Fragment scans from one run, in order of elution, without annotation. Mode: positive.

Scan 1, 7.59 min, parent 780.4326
780.4270: 1.000; 659.4690: 0.975; 661.4731: 0.316; 660.4760: 0.291; 700.5316: 0.228;
699.5188: 0.190; 133.0851: 0.165; 719.4617: 0.165; 463.2587: 0.158; 149.0607: 0.146;
196.1049: 0.139; 243.8855: 0.139; 365.1270: 0.139; 493.0128: 0.139

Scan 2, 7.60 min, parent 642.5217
642.5135: 1.000; 625.4863: 0.352; 626.4839: 0.262; 177.1108: 0.202; 343.3291: 0.195;
637.4506: 0.165; 299.2999: 0.142; 365.1332: 0.124; 628.4410: 0.116; 133.0864: 0.105;
580.9584: 0.105; 170.2020: 0.101; 327.2156: 0.097; 541.9621: 0.094

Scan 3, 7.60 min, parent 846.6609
846.6507: 1.000; 765.5350: 0.342; 721.5062: 0.240; 723.5029: 0.154; 231.1948: 0.126;
289.2343: 0.118; 767.5355: 0.118; 722.5018: 0.106; 173.1521: 0.102; 115.1062: 0.098;
191.1721: 0.098; 766.5248: 0.098; 189.1461: 0.094; 118.0903: 0.081

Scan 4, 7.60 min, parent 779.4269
659.4719: 1.000; 660.4769: 0.839; 679.4859: 0.619; 661.4799: 0.373; 700.5143: 0.339;
177.1079: 0.288; 699.5255: 0.288; 193.0515: 0.254; 677.4748: 0.246; 660.5599: 0.229;
283.1085: 0.203; 138.0643: 0.195; 184.0728: 0.195; 192.1520: 0.187

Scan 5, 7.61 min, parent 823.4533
823.4457: 1.000; 703.4949: 0.333; 309.2791: 0.117; 722.5174: 0.077; 724.5025: 0.070;
443.9300: 0.062; 723.5199: 0.062; 184.0755: 0.060; 365.1549: 0.060; 705.4920: 0.057;
718.7631: 0.057; 142.9352: 0.055; 481.3009: 0.055; 525.2774: 0.055

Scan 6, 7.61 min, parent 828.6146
309.2773: 1.000; 173.1525: 0.382; 811.5749: 0.316; 310.2824: 0.191; 423.8336: 0.191;
478.1047: 0.191; 789.3237: 0.178; 174.1569: 0.171; 175.1376: 0.171; 117.0943: 0.164;
826.4286: 0.164; 133.0804: 0.158; 307.2742: 0.158; 441.3546: 0.158

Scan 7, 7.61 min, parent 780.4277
659.4733: 1.000; 780.4170: 0.890; 660.4692: 0.560; 309.2745: 0.486; 680.4882: 0.376;
462.3860: 0.248; 175.1264: 0.220; 366.8208: 0.220; 191.0347: 0.202; 184.0674: 0.193;
122.0684: 0.183; 221.0779: 0.183; 233.1820: 0.183; 343.1537: 0.183

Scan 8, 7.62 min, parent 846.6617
231.1953: 1.000; 173.1529: 0.870; 829.6257: 0.439; 843.5524: 0.350; 189.1515: 0.317;
721.5070: 0.317; 174.1560: 0.309; 117.0943: 0.301; 146.1019: 0.244; 389.2307: 0.244;
766.5261: 0.244; 134.0869: 0.211; 232.2039: 0.211; 551.4965: 0.203

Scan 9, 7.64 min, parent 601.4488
365.1368: 1.000; 592.9299: 1.000; 133.0862: 0.927; 598.4865: 0.836; 595.4287: 0.800;
173.1514: 0.764; 599.4913: 0.746; 593.4322: 0.727; 441.2366: 0.691; 427.3119: 0.654;
337.0976: 0.600; 599.3582: 0.600; 272.1737: 0.491; 322.9179: 0.491

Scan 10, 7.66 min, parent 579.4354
441.2306: 1.000; 570.9155: 0.722; 571.4238: 0.659; 574.4051: 0.507; 573.8900: 0.393;
129.0542: 0.380; 199.1290: 0.367; 320.1871: 0.329; 557.9543: 0.329; 550.7129: 0.317;
102.0665: 0.304; 456.0850: 0.304; 256.1831: 0.291; 227.2576: 0.279

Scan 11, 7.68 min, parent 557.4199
548.8986: 1.000; 549.3980: 0.862; 133.0838: 0.574; 223.0630: 0.500; 551.3795: 0.436;
549.9030: 0.394; 551.8875: 0.372; 355.0616: 0.362; 554.4582: 0.362; 372.0966: 0.340;
337.1111: 0.330; 373.0934: 0.287; 374.1002: 0.287; 396.9330: 0.287

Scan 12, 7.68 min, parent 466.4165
449.3833: 1.000; 239.1481: 0.358; 450.3890: 0.342; 133.0870: 0.259; 177.1117: 0.115;
262.9124: 0.086; 343.3269: 0.086; 434.2897: 0.086; 141.1179: 0.073; 178.1095: 0.070;
257.2373: 0.070; 306.1426: 0.064; 125.1319: 0.061; 155.1774: 0.061

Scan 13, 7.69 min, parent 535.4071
535.4005: 1.000; 527.3901: 0.316; 526.8891: 0.313; 527.8939: 0.164; 529.3677: 0.152;
528.3742: 0.109; 406.2426: 0.107; 528.4029: 0.097; 529.8755: 0.085; 337.1049: 0.075;
320.2616: 0.067; 371.1018: 0.067; 141.1275: 0.065; 317.7085: 0.062

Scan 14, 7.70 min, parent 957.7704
957.7704: 1.000; 659.5170: 0.307; 657.4968: 0.186; 660.5253: 0.169; 602.5239: 0.115;
321.2370: 0.112; 884.7639: 0.098; 479.2530: 0.084; 263.2348: 0.074; 638.5391: 0.074;
882.8547: 0.074; 117.0943: 0.071; 382.1130: 0.071; 219.2107: 0.068

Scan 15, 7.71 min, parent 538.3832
535.9048: 1.000; 535.3991: 0.668; 538.3780: 0.565; 536.4045: 0.516; 526.8852: 0.498;
527.3848: 0.421; 529.3668: 0.381; 155.0991: 0.256; 529.8654: 0.202; 337.0992: 0.152;
530.3719: 0.152; 473.1963: 0.126; 111.1248: 0.117; 177.1074: 0.117

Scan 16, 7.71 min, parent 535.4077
535.4007: 1.000; 526.8930: 0.477; 527.3873: 0.382; 529.3644: 0.295; 527.8953: 0.148;
526.9418: 0.083; 485.3438: 0.080; 520.3903: 0.080; 185.0911: 0.077; 528.4078: 0.077;
530.3885: 0.077; 518.3808: 0.074; 133.0872: 0.071; 155.1759: 0.071

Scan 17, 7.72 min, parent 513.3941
504.8719: 1.000; 513.3900: 0.851; 505.3716: 0.286; 133.0851: 0.243; 507.3552: 0.220;
505.8782: 0.118; 510.3978: 0.114; 102.0673: 0.110; 212.9536: 0.110; 259.8618: 0.110;
210.1199: 0.106; 313.3108: 0.102; 363.7921: 0.098; 408.3463: 0.098

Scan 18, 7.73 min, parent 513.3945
504.8730: 1.000; 505.3746: 0.715; 507.3488: 0.413; 507.8512: 0.409; 505.8814: 0.247;
508.3604: 0.196; 384.2462: 0.191; 133.0863: 0.187; 363.7961: 0.166; 511.4349: 0.157;
395.7235: 0.149; 233.0788: 0.132; 252.1575: 0.119; 506.3846: 0.115

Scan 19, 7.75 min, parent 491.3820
482.8575: 1.000; 483.3585: 0.993; 483.8598: 0.479; 485.3394: 0.436; 485.8403: 0.298;
177.1111: 0.248; 486.3472: 0.195; 362.2205: 0.185; 370.7407: 0.174; 474.3585: 0.174;
362.7238: 0.167; 333.1933: 0.145; 484.3688: 0.131; 211.1184: 0.106

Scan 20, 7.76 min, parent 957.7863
957.7725: 1.000; 659.5191: 0.151; 321.2372: 0.130; 882.7520: 0.086; 601.5144: 0.063;
337.2741: 0.056; 955.6096: 0.056; 296.1104: 0.054; 882.8375: 0.054; 322.2408: 0.050;
660.5338: 0.050; 323.2529: 0.048; 245.2352: 0.045; 657.5114: 0.045

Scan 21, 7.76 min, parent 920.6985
920.6855: 1.000; 677.9782: 0.380; 789.9922: 0.338; 321.9299: 0.211; 545.9562: 0.157;
565.9625: 0.132; 433.9442: 0.122; 453.9498: 0.122; 657.9633: 0.115; 247.9288: 0.105;
236.9596: 0.085; 451.9513: 0.078; 678.9877: 0.078; 319.9293: 0.076

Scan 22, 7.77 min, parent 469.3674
460.8488: 1.000; 461.3508: 0.910; 463.3231: 0.708; 461.8474: 0.490; 464.3189: 0.337;
463.8225: 0.296; 351.2063: 0.259; 298.1699: 0.185; 349.2166: 0.181; 107.9641: 0.177;
177.1120: 0.169; 133.0883: 0.161; 314.3062: 0.144; 276.1668: 0.115

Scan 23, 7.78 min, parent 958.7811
958.7789: 1.000; 657.4973: 0.211; 321.2412: 0.176; 659.5222: 0.152; 337.2770: 0.111;
361.2661: 0.111; 658.5184: 0.090; 224.2315: 0.083; 955.7818: 0.083; 657.3753: 0.080;
406.7329: 0.076; 540.7040: 0.069; 956.6051: 0.069; 660.5262: 0.066

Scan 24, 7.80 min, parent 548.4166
540.3991: 1.000; 539.8959: 0.768; 540.9034: 0.500; 542.3732: 0.435; 540.5148: 0.259;
539.5172: 0.250; 546.3668: 0.250; 329.3195: 0.241; 471.3598: 0.232; 532.3781: 0.232;
113.1333: 0.222; 181.1553: 0.213; 326.2348: 0.213; 326.8887: 0.213

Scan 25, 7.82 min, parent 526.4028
517.8812: 1.000; 523.3526: 0.468; 524.3664: 0.409; 520.3583: 0.377; 518.8849: 0.277;
520.8605: 0.259; 133.0847: 0.232; 524.4120: 0.214; 518.3800: 0.209; 524.4556: 0.186;
519.3882: 0.173; 521.3638: 0.164; 392.7511: 0.132; 307.2220: 0.118

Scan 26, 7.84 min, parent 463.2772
383.3131: 1.000; 384.3166: 0.228; 173.1525: 0.139; 214.1588: 0.111; 115.1139: 0.091;
363.3337: 0.082; 231.1927: 0.073; 361.3264: 0.071; 233.1707: 0.062; 185.1398: 0.060;
117.0947: 0.055; 332.2010: 0.055; 123.9404: 0.051; 133.0873: 0.049

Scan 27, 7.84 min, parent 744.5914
744.5808: 1.000; 727.5526: 0.211; 233.1732: 0.164; 173.1529: 0.145; 728.5496: 0.132;
175.1374: 0.092; 133.0831: 0.084; 742.0158: 0.082; 304.8741: 0.077; 535.3222: 0.077;
235.1687: 0.074; 131.0721: 0.071; 186.1177: 0.071; 729.5770: 0.071

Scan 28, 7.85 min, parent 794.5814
790.6067: 1.000; 791.6163: 1.000; 673.4958: 0.861; 345.2266: 0.750; 258.1788: 0.695;
111.0452: 0.639; 142.9352: 0.639; 426.9459: 0.639; 510.3301: 0.611; 791.4532: 0.611;
121.1038: 0.556; 365.1261: 0.556; 481.2703: 0.556; 750.4682: 0.556

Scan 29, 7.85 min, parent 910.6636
910.6509: 1.000; 906.6969: 0.107; 907.7147: 0.105; 679.4667: 0.061; 151.0968: 0.055;
232.2054: 0.055; 818.6196: 0.051; 117.0922: 0.046; 139.0753: 0.046; 497.2109: 0.046;
310.2331: 0.044; 406.3080: 0.044; 159.1513: 0.042; 173.1480: 0.042

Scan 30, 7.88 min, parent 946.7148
944.0014: 1.000; 881.7579: 0.921; 320.7563: 0.895; 139.1433: 0.737; 601.5187: 0.737;
929.6756: 0.711; 337.1038: 0.684; 177.1132: 0.658; 935.7845: 0.632; 109.0991: 0.579;
214.1594: 0.579; 659.5230: 0.579; 103.0530: 0.526; 147.1179: 0.526

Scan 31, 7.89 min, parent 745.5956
743.5585: 1.000; 173.1549: 0.633; 743.8491: 0.582; 133.0846: 0.468; 221.1371: 0.392;
231.1886: 0.392; 728.5630: 0.392; 743.6755: 0.392; 117.0914: 0.316; 134.0932: 0.316;
330.7315: 0.316; 327.7553: 0.304; 741.5346: 0.304; 743.0449: 0.304

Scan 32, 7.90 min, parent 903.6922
903.6789: 1.000; 173.1551: 0.634; 231.1939: 0.470; 902.1387: 0.372; 887.6603: 0.323;
885.6530: 0.293; 901.6248: 0.293; 405.3228: 0.274; 289.2352: 0.256; 886.6517: 0.250;
174.1596: 0.238; 133.0874: 0.232; 117.0886: 0.201; 887.7014: 0.195

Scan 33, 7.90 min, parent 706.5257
706.5184: 1.000; 365.1340: 0.375; 366.1404: 0.216; 703.5616: 0.212; 119.0841: 0.125;
222.1346: 0.125; 148.0671: 0.120; 254.8958: 0.115; 295.7033: 0.115; 365.9875: 0.111;
188.1003: 0.106; 215.8007: 0.106; 664.8234: 0.106; 177.1132: 0.101

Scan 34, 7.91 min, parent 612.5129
612.5065: 1.000; 595.4806: 0.466; 596.4802: 0.197; 117.0910: 0.109; 357.3369: 0.095;
133.0887: 0.091; 313.3091: 0.087; 372.2313: 0.079; 371.2265: 0.072; 173.1561: 0.069;
597.4781: 0.069; 221.1362: 0.061; 609.1142: 0.054; 101.0946: 0.045

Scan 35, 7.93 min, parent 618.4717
618.4644: 1.000; 233.1764: 0.122; 338.1082: 0.119; 175.1342: 0.116; 250.2038: 0.112;
255.2312: 0.109; 283.2629: 0.102; 598.4641: 0.102; 231.1935: 0.092; 243.1779: 0.092;
298.7361: 0.092; 363.2424: 0.092; 214.1477: 0.088; 215.9261: 0.088

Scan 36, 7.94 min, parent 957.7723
957.7770: 1.000; 659.5133: 0.112; 660.5218: 0.106; 882.7540: 0.090; 321.2414: 0.074;
658.4963: 0.074; 361.2682: 0.066; 133.1010: 0.064; 601.5173: 0.062; 602.5131: 0.060;
603.5394: 0.060; 657.5010: 0.058; 109.0999: 0.052; 311.2917: 0.052

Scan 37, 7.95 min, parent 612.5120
595.4778: 1.000; 596.4809: 0.417; 371.2288: 0.229; 177.1116: 0.180; 529.2819: 0.177;
133.0869: 0.172; 313.3133: 0.161; 221.1316: 0.125; 357.3323: 0.123; 597.4802: 0.106;
372.2260: 0.104; 175.1285: 0.101; 337.1100: 0.095; 399.2259: 0.095

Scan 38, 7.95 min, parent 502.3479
405.3598: 1.000; 406.3567: 0.318; 195.1220: 0.158; 139.1551: 0.070; 427.3611: 0.070;
196.1344: 0.065; 347.2726: 0.065; 423.8993: 0.065; 105.0669: 0.062; 177.1100: 0.059;
185.1291: 0.059; 149.0291: 0.056; 305.0583: 0.056; 360.2064: 0.056

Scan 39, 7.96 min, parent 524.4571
507.4221: 1.000; 524.4507: 0.498; 283.1763: 0.361; 177.1104: 0.221; 313.3062: 0.217;
443.3115: 0.167; 133.0858: 0.152; 508.4310: 0.148; 509.4297: 0.122; 507.5002: 0.095;
281.1784: 0.091; 284.1888: 0.091; 195.1234: 0.087; 359.3503: 0.087

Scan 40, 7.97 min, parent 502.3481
405.3590: 1.000; 195.1221: 0.303; 406.3648: 0.301; 133.0881: 0.086; 407.3497: 0.077;
422.3841: 0.077; 275.0794: 0.075; 234.8944: 0.068; 483.8079: 0.063; 427.3358: 0.061;
447.3423: 0.056; 196.1221: 0.051; 221.1430: 0.047; 349.2613: 0.047

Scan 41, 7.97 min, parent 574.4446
574.4387: 1.000; 95.0876: 0.429; 450.4201: 0.327; 554.4562: 0.276; 283.1788: 0.255;
117.0685: 0.235; 328.2919: 0.225; 428.2658: 0.225; 303.2379: 0.214; 203.1271: 0.194;
309.2045: 0.194; 405.3028: 0.194; 572.8453: 0.194; 337.0957: 0.173

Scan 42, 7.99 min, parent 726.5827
726.5726: 1.000; 709.5421: 0.198; 710.5488: 0.168; 166.1259: 0.095; 117.0897: 0.071;
177.1091: 0.066; 711.5545: 0.062; 283.1686: 0.059; 365.1371: 0.059; 157.1272: 0.050;
712.5559: 0.049; 221.1324: 0.047; 604.3979: 0.047; 383.3589: 0.045

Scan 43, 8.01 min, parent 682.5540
682.5476: 1.000; 665.5212: 0.389; 365.1355: 0.347; 666.5280: 0.222; 667.5200: 0.139;
337.1074: 0.134; 367.1426: 0.105; 227.2035: 0.102; 415.2560: 0.091; 366.1404: 0.082;
178.1201: 0.077; 239.2473: 0.074; 327.9317: 0.074; 599.7296: 0.071

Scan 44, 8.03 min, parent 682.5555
682.5474: 1.000; 665.5264: 0.287; 365.1351: 0.217; 666.5209: 0.178; 337.1014: 0.167;
133.0844: 0.120; 339.3233: 0.114; 559.4229: 0.106; 366.1380: 0.095; 367.1447: 0.086;
680.4261: 0.072; 183.0977: 0.070; 117.0922: 0.064; 408.9413: 0.064

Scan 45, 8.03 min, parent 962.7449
962.7331: 1.000; 959.7823: 0.366; 958.7659: 0.226; 945.6799: 0.121; 960.7788: 0.097;
173.1482: 0.084; 946.7188: 0.080; 339.2794: 0.071; 231.1976: 0.067; 175.1478: 0.060;
660.5273: 0.060; 957.7839: 0.054; 289.2432: 0.052; 174.1626: 0.050

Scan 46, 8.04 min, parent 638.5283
638.5221: 1.000; 621.4891: 0.367; 622.4946: 0.180; 265.1642: 0.120; 133.0867: 0.113;
139.1551: 0.110; 383.3565: 0.110; 371.2177: 0.102; 181.2007: 0.095; 635.6230: 0.095;
303.2103: 0.092; 636.3995: 0.092; 97.1028: 0.088; 415.0673: 0.085

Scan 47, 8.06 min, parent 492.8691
492.8644: 1.000; 484.3491: 0.685; 481.8743: 0.417; 173.1547: 0.332; 490.8900: 0.293;
482.3724: 0.289; 272.1954: 0.233; 214.1543: 0.223; 484.8561: 0.212; 490.3808: 0.193;
231.1964: 0.176; 115.1128: 0.158; 347.2778: 0.137; 233.1772: 0.133

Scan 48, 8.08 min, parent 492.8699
484.3494: 1.000; 481.8749: 0.993; 173.1547: 0.865; 482.3729: 0.680; 490.3831: 0.643;
484.8527: 0.618; 243.1773: 0.396; 490.8815: 0.396; 231.1959: 0.393; 214.1563: 0.320;
115.1108: 0.291; 482.8772: 0.280; 117.0908: 0.269; 483.3772: 0.269

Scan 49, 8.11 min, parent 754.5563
752.0768: 1.000; 754.5540: 0.840; 751.5728: 0.629; 752.5754: 0.422; 365.1383: 0.138;
231.1885: 0.124; 174.1580: 0.120; 750.5667: 0.109; 752.4778: 0.095; 314.2312: 0.087;
367.1333: 0.087; 617.3271: 0.087; 751.3785: 0.087; 117.0900: 0.084

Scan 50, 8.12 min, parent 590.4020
510.4355: 1.000; 493.4101: 0.545; 511.4387: 0.331; 494.4101: 0.237; 553.3659: 0.147;
512.4390: 0.139; 173.1587: 0.128; 115.1149: 0.109; 335.1392: 0.094; 166.1260: 0.090;
509.7330: 0.090; 157.1386: 0.086; 175.1395: 0.086; 191.8930: 0.083

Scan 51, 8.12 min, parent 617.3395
538.4706: 1.000; 173.1527: 0.514; 233.1730: 0.471; 142.9346: 0.457; 214.1595: 0.457;
543.4304: 0.414; 337.2681: 0.400; 239.0863: 0.386; 481.8594: 0.386; 311.2110: 0.371;
572.4047: 0.357; 185.1372: 0.343; 243.1750: 0.343; 289.2161: 0.343

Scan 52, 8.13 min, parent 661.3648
661.3549: 1.000; 541.4092: 0.219; 611.4183: 0.104; 337.1023: 0.084; 542.4097: 0.080;
616.4420: 0.078; 557.4047: 0.069; 327.2015: 0.056; 582.3926: 0.056; 623.7752: 0.056;
286.8745: 0.054; 338.2037: 0.054; 125.0964: 0.052; 208.1391: 0.052

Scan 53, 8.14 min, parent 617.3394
538.4656: 1.000; 327.1976: 0.977; 233.1770: 0.955; 301.2177: 0.955; 537.4432: 0.932;
173.1524: 0.796; 573.4105: 0.796; 284.2720: 0.772; 615.4485: 0.750; 563.9041: 0.727;
239.8445: 0.682; 210.1172: 0.614; 101.0608: 0.568; 115.1107: 0.568

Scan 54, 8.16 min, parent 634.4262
554.4603: 1.000; 559.4155: 0.217; 537.4352: 0.140; 555.4598: 0.131; 594.4495: 0.111;
205.1498: 0.085; 133.0829: 0.071; 586.4445: 0.068; 589.8969: 0.068; 146.0901: 0.063;
272.2001: 0.063; 449.4182: 0.063; 577.3610: 0.063; 589.6748: 0.063

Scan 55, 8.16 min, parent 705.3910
705.3823: 1.000; 585.4333: 0.352; 365.1341: 0.343; 586.4480: 0.328; 239.0816: 0.110;
703.5010: 0.102; 581.4048: 0.099; 380.2814: 0.087; 587.4416: 0.087; 695.0015: 0.081;
131.0085: 0.075; 701.5189: 0.075; 563.3763: 0.072; 585.3185: 0.072

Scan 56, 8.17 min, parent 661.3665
541.4071: 1.000; 582.4781: 0.714; 542.4108: 0.648; 337.0975: 0.467; 573.3007: 0.352;
583.4754: 0.343; 557.4105: 0.305; 581.4659: 0.295; 265.2161: 0.248; 339.7192: 0.248;
133.0885: 0.228; 166.0852: 0.228; 287.1388: 0.228; 335.2341: 0.228

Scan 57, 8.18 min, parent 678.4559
598.4876: 1.000; 365.1364: 0.592; 599.4908: 0.296; 337.1055: 0.283; 603.4425: 0.275;
600.4966: 0.192; 366.1347: 0.175; 581.4601: 0.162; 338.1092: 0.142; 606.8647: 0.112;
106.0720: 0.108; 221.1373: 0.104; 672.9719: 0.100; 233.1761: 0.096

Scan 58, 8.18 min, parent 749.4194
749.4103: 1.000; 629.4614: 0.333; 630.4592: 0.299; 289.2434: 0.139; 269.7230: 0.116;
648.4777: 0.116; 215.1617: 0.111; 661.3575: 0.108; 231.2001: 0.105; 343.3125: 0.102;
743.0590: 0.102; 239.0887: 0.100; 536.0130: 0.094; 649.4603: 0.094

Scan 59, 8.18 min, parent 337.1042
337.1047: 1.000; 125.1120: 0.077; 211.1358: 0.074; 335.1306: 0.058; 335.2741: 0.058;
335.1795: 0.055

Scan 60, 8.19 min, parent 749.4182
749.4073: 1.000; 629.4550: 0.250; 173.1519: 0.096; 630.4642: 0.072; 648.4727: 0.055;
174.1544: 0.043; 649.4823: 0.043; 115.1138: 0.041; 175.1356: 0.039; 347.2802: 0.037;
743.5601: 0.037; 231.2005: 0.033; 299.2388: 0.033; 390.2084: 0.033

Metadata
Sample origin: Homo sapiens
MS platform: maXis
Material: skin swab
Study: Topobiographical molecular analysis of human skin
